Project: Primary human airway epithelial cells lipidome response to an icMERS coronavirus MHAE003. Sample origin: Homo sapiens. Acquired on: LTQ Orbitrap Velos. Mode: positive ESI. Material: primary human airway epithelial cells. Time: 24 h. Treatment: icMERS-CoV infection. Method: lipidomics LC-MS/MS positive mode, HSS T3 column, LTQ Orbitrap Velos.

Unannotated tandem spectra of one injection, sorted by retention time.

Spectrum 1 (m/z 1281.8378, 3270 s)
strong (>30%): 758.8373 1139.9601 1276.5806
medium (5-30%): 441.4971 635.6349 740.9022 785.0450 789.8759 1164.9991 1238.1608

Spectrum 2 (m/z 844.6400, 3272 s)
strong (>30%): 184.2203 659.8646 759.9061 786.8601
medium (5-30%): 185.2237 732.9460 756.9956 758.8883 786.0162 827.0178

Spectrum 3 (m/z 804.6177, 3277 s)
strong (>30%): 184.1235 619.8676 745.7761
medium (5-30%): 246.2916 605.7697 621.7655 746.7408 786.8370
weak (<5%): 247.2297 662.9812

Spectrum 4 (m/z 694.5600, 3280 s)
strong (>30%): 184.0731
medium (5-30%): 185.0767 186.0774

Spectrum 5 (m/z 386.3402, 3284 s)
strong (>30%): 97.8736 123.1216 162.1665 173.2212 177.0864 189.1679 285.3557 344.6525 366.8130 371.4468

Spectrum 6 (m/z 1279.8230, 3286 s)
strong (>30%): 988.1074 989.0763
medium (5-30%): 522.3243 638.5990 740.8176 743.0861 784.9597 989.9009 1232.4073 1262.6368

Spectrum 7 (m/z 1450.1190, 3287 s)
strong (>30%): 692.7765 758.7579
medium (5-30%): 692.0510 706.8873 772.7662 941.8583 1391.4929
weak (<5%): 716.7660 733.7832 759.8569

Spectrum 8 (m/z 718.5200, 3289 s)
strong (>30%): 184.1866 576.7526
medium (5-30%): 185.1996 575.7812 577.7660

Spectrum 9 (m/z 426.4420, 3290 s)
strong (>30%): 396.7078
medium (5-30%): 244.7549 301.3713 324.8139 326.3845 355.7156 366.6833 369.8948 370.6650 398.7477

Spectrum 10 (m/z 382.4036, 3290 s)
strong (>30%): 327.2227
medium (5-30%): 144.1519 233.2870 255.8773 289.3045 307.1528 321.7190 322.3931 335.3484 350.2951

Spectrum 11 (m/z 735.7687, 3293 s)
strong (>30%): 184.0731 368.3882 369.3914
medium (5-30%): 185.0769
weak (<5%): 186.0772 370.3948

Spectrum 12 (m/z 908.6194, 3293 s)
strong (>30%): 728.7672 796.7634 848.7914 876.9237 890.8950 891.9437
medium (5-30%): 348.3950 755.6451 769.9723 833.5074

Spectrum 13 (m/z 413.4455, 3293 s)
strong (>30%): 342.6776 394.7125
medium (5-30%): 174.1727 203.2572 213.1715 227.2413 379.1171 383.6580 391.7408 396.4727

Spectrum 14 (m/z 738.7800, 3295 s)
strong (>30%): 120.9660 146.9816 164.0081 575.5023 597.4840 679.4659
medium (5-30%): 184.0733 279.2673 533.4937 695.4607

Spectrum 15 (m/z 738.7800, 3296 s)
strong (>30%): 597.6614 679.6807 695.6716
medium (5-30%): 680.3927 720.8258 738.7783
weak (<5%): 615.7502

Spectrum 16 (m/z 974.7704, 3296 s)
strong (>30%): 439.2033 495.2655 551.3285
medium (5-30%): 368.3887 607.3906
weak (<5%): 383.1411

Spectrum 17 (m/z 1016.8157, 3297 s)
strong (>30%): 353.2236 430.4104 829.5575 904.7227 957.1049 976.1537 984.9583 999.0182 1000.0188 1008.2864

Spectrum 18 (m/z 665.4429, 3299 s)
strong (>30%): 608.6060 609.5897 647.8022
medium (5-30%): 552.6643 553.5640 580.5932 605.9490 607.8969 646.7999 648.7860

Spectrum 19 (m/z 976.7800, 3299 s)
strong (>30%): 281.2472 309.2786
medium (5-30%): 440.2065 495.2648 496.2680 497.2709 552.3307 553.3340
weak (<5%): 439.2033

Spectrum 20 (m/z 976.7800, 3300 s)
strong (>30%): 607.6151 608.6256 609.6192
medium (5-30%): 281.3294 551.5541 552.5527 553.5583
weak (<5%): 496.4993

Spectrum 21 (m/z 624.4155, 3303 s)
strong (>30%): 568.5154 606.8414
medium (5-30%): 443.4509 561.7643 564.8398 566.7786 567.6278 579.8363 605.8047 607.6979

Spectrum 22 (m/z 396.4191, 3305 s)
strong (>30%): 341.4116 379.4621
medium (5-30%): 95.0799 113.1532 127.0989 152.0889 156.1359 220.1259 298.7662 365.9462

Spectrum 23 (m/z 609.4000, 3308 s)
strong (>30%): 552.5785 553.5362
medium (5-30%): 496.4945 497.4735 554.2279
weak (<5%): 551.7264

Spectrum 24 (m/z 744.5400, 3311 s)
strong (>30%): 603.7090
medium (5-30%): 184.1525 601.7466 602.8201
weak (<5%): 185.0660 604.3364

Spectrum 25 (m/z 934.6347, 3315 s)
strong (>30%): 748.8673 877.0973 916.3179 917.0768 918.1516
medium (5-30%): 611.9194 822.2256 874.1288 898.9916 903.2133

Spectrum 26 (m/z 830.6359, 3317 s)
strong (>30%): 184.0833 645.7314 771.7935 772.8197 813.0050
medium (5-30%): 631.9183 643.8464 647.7391 718.8572 770.8766

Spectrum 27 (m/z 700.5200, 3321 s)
strong (>30%): 364.4243 365.4305 366.4293 682.7674
medium (5-30%): 335.3926 336.4132 337.4053 390.4482 391.4250 681.7133

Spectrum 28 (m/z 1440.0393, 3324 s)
strong (>30%): 184.0733
medium (5-30%): 185.0772 1268.6511 1297.3102
weak (<5%): 490.3333 534.3454 549.2601 706.4804 1193.3250 1262.1571

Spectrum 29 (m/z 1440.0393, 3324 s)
strong (>30%): 601.7522 742.7751
medium (5-30%): 698.7435 719.9678 720.8403 741.9515 784.9244 965.0833
weak (<5%): 718.9850 743.6744

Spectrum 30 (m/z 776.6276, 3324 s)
strong (>30%): 184.0730
medium (5-30%): 125.0000 185.0767 186.0775 187.0809
weak (<5%): 95.0856 97.1012

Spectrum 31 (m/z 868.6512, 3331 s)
strong (>30%): 184.2336 683.8276 810.9502 851.1147
medium (5-30%): 673.7751 755.8800 809.0483 837.0448 850.4794 852.0116

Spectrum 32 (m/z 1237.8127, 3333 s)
strong (>30%): 812.9731 827.0602 942.1453 996.6998 1053.2484 1125.5742
medium (5-30%): 830.7645 855.5199 940.8162 1219.7339

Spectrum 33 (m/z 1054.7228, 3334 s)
strong (>30%): 568.7389 892.9384
medium (5-30%): 550.8121 730.8453 1036.9636
weak (<5%): 896.9235 942.0997

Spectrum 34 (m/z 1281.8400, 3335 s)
strong (>30%): 742.8994 743.8693 744.9641 785.9448 859.8483 1264.4327
medium (5-30%): 666.3456 673.7941 1236.4705 1273.7360

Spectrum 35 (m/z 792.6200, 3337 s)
strong (>30%): 607.7581
medium (5-30%): 184.1203 605.7796 606.7749 612.7719 630.8225 651.7280
weak (<5%): 614.8597 734.8445 774.8086

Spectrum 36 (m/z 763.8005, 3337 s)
strong (>30%): 184.0732
medium (5-30%): 95.0856 120.9661 146.9817 164.0083 185.0769 186.0777 601.5206 623.5022
weak (<5%): 124.9995

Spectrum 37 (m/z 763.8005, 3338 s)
strong (>30%): 623.7491 705.7162 721.6824
medium (5-30%): 184.1842 579.7379 641.7676 746.9396
weak (<5%): 577.8502 581.7512 706.6901

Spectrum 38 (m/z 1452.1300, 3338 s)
strong (>30%): 718.8482 734.8229
medium (5-30%): 716.8447 717.8660 732.8783 735.8487 748.8958 917.8857 1393.4392
weak (<5%): 719.8413

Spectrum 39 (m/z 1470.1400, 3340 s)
strong (>30%): 734.8021 735.7904
medium (5-30%): 736.7952 748.8131 749.8320 918.8693
weak (<5%): 750.8547 917.8750 1410.4655

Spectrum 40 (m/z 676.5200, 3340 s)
strong (>30%): 364.4207 365.4223 366.3951 658.7626
medium (5-30%): 311.3841 367.0573 657.8842

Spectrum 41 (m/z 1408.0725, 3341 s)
strong (>30%): 734.8312 735.9086 811.0480
medium (5-30%): 690.9465 692.8653 716.9581 928.9624 1067.3981 1117.0309 1403.9290

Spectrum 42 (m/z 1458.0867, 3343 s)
strong (>30%): 716.8571 720.9470 734.9091 737.8715 742.8893
medium (5-30%): 601.7754 719.9121 721.9133 735.9905 738.8041

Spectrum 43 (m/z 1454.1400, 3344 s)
strong (>30%): 718.7758 719.7983 734.8218 735.7934
medium (5-30%): 720.7801 733.8439 736.7686 748.8011 749.8173 918.9312

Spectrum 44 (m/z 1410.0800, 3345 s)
strong (>30%): 692.7637 718.7772 735.8668 736.8315 784.8394 858.9415 859.8591
medium (5-30%): 706.8807 732.8525 1112.6230

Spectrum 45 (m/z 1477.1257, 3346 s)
strong (>30%): 734.8221 735.8243 742.8180 743.8560 744.8221
medium (5-30%): 718.8055 736.8026 748.9292 758.8490 917.8544

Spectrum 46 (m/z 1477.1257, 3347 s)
strong (>30%): 734.8256 742.8069 743.8168
medium (5-30%): 718.8572 735.8111 748.8025 756.8285 758.9026 917.8679 925.8394

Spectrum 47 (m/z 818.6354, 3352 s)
strong (>30%): 633.7712
medium (5-30%): 184.1478 631.8169 632.7656 760.8654
weak (<5%): 759.9633 800.8402 801.8241

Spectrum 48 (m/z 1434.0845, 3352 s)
strong (>30%): 184.0731
medium (5-30%): 124.9995 208.9832 1162.8464 1163.1384 1201.8282 1210.0043 1247.1501 1298.3450 1298.8989

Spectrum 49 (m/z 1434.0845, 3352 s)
strong (>30%): 716.8208 718.7694 760.8747
medium (5-30%): 730.8804 734.7956 761.7894 762.8151 843.0356 899.6721 1375.5859

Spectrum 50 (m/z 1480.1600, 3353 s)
strong (>30%): 718.8004 719.7900 760.8030 761.8076
medium (5-30%): 720.7977 734.8182 735.7816 744.7900 745.8129 762.8213

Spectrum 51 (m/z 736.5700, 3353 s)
strong (>30%): 184.0732
medium (5-30%): 185.0768 186.0775

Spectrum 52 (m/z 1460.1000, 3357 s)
strong (>30%): 718.8878 742.8604 760.8907
medium (5-30%): 716.8572 743.8170 756.8893 761.6580 886.1562 926.0121 926.8575

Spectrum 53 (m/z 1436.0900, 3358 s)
strong (>30%): 718.8070
medium (5-30%): 717.9583 732.9032 760.9075 761.8298 858.9296 859.8595 884.9852 886.0830 901.7397

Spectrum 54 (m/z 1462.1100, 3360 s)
strong (>30%): 884.8768 886.0000
medium (5-30%): 718.8614 719.7742 743.9248 744.8535 746.9783 760.9254 761.7725 762.7465

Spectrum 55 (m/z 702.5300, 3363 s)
strong (>30%): 311.2577 312.2613 313.2640
medium (5-30%): 390.2744 391.2812 392.2807
weak (<5%): 339.2879 539.0557

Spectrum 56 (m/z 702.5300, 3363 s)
strong (>30%): 390.4753 391.4827 392.4759 684.7766
medium (5-30%): 683.8109

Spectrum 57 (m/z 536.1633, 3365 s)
strong (>30%): 149.0449 281.0511 299.0617 415.0365
medium (5-30%): 167.0554 221.0841 223.0634 340.3210 344.9762 359.0285

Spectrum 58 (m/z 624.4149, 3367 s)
strong (>30%): 568.6894 606.8649 607.8360
medium (5-30%): 369.3988 540.8230 546.8618 564.8378 569.4054 592.9526 616.3220

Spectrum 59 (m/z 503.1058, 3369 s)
strong (>30%): 149.0448 167.0553 281.0510 299.0616 344.9760
medium (5-30%): 221.0839 239.0947 341.0176 359.0286 415.0363

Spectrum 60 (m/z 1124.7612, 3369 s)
strong (>30%): 800.8417 1066.1647 1107.1805 1108.1389
medium (5-30%): 447.1766 638.7482 718.6821 962.9137 1059.4313 1089.0206
